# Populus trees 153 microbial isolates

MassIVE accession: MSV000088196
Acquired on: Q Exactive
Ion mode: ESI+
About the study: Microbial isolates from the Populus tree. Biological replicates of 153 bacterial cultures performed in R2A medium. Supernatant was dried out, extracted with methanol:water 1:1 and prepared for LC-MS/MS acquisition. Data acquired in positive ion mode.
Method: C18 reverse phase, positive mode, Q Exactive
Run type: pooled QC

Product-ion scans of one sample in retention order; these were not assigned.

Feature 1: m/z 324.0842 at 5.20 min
DOMINANT [> 50 %] at m/z 324.0844.
MINOR [5–20 %] at m/z 123.0803; 209.0789; 283.1148.
TRACE [≤ 5 %] at m/z 113.0596; 123.0417; 169.0859; 193.0834; 235.1311; 265.1060.

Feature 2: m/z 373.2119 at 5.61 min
DOMINANT [> 50 %] at m/z 268.0970; 286.1076.
MINOR [5–20 %] at m/z 269.1003; 300.1232.
TRACE [≤ 5 %] at m/z 113.0597; 123.0804; 287.1110; 301.1264.

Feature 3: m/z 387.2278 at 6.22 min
DOMINANT [> 50 %] at m/z 268.0971; 286.1076.
MINOR [5–20 %] at m/z 269.1005; 314.1389.
TRACE [≤ 5 %] at m/z 287.1110; 315.1419.

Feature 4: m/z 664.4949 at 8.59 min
DOMINANT [> 50 %] at m/z 523.4722.
MAJOR [20–50 %] at m/z 524.4757.
MINOR [5–20 %] at m/z 495.2661; 496.2699; 551.3286; 552.3325.
TRACE [≤ 5 %] at m/z 109.1013; 111.1169; 123.1169; 137.1326.

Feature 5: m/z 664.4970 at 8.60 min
DOMINANT [> 50 %] at m/z 523.4724.
MAJOR [20–50 %] at m/z 495.2662; 524.4758.
MINOR [5–20 %] at m/z 109.1013; 496.2699; 551.3286; 552.3322.
TRACE [≤ 5 %] at m/z 123.1168; 439.2038; 608.3951.

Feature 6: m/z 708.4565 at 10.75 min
DOMINANT [> 50 %] at m/z 708.4554.
MINOR [5–20 %] at m/z 167.9797; 185.9904; 341.2691; 401.2066; 466.2306.
TRACE [≤ 5 %] at m/z 226.9515; 232.8968; 355.2847; 665.4140.
